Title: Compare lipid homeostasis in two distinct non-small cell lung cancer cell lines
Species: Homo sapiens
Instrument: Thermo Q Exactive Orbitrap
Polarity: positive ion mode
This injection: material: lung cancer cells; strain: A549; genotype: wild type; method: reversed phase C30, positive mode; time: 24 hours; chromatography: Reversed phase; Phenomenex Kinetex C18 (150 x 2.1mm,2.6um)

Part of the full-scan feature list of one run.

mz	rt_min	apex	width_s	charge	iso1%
790.724	12.51	2.3e5	14	-	-
759.672	12.53	3.9e5	19	-	-
734.668	12.55	5.4e5	18	-	-
683.610	12.56	1.3e6	17	1	52
774.708	12.56	1.2e6	19	-	-
665.594	12.56	1.1e6	18	-	-
812.707	12.56	7.3e5	26	-	-
789.719	12.56	4.0e5	17	-	-
896.651	12.56	3.0e5	18	-	-
895.648	12.58	5.0e5	18	-	-
776.716	12.58	2.0e5	17	-	-
749.686	12.60	1.3e6	18	1	17
762.699	12.60	2.2e5	16	1	21
775.711	12.62	6.5e5	19	-	-
739.571	12.62	3.1e5	14	1	56
384.326	12.63	3.2e5	16	1	26
666.598	12.64	5.5e5	15	-	-
726.709	12.69	9.5e5	16	1	50
338.341	12.70	4.9e5	25	-	-
875.679	12.70	2.1e5	15	-	-
754.739	12.71	3.1e5	15	1	49
663.640	12.71	2.5e5	16	-	-
791.735	12.75	1.1e6	16	1	55
466.259	12.87	2.6e5	210	-	-
388.378	12.94	2.7e5	48	-	-
702.214	12.96	2.4e5	11	-	-
730.246	12.98	3.3e5	14	1	65
437.345	13.12	2.0e5	46	-	-
703.654	13.15	2.9e5	23	-	-
625.588	13.23	8.1e5	106	-	-
687.603	13.23	2.1e5	62	-	-
732.689	13.25	2.1e5	40	-	-
459.415	13.32	2.2e5	14	-	-
368.425	13.49	5.8e5	14	-	-
494.360	13.54	4.2e5	8	1	29
762.699	13.59	7.2e5	83	-	-
740.725	13.60	2.6e5	36	-	-
298.274	13.61	2.8e5	312	-	-
789.719	13.63	7.0e5	88	1	62
384.326	13.64	9.4e5	61	-	-
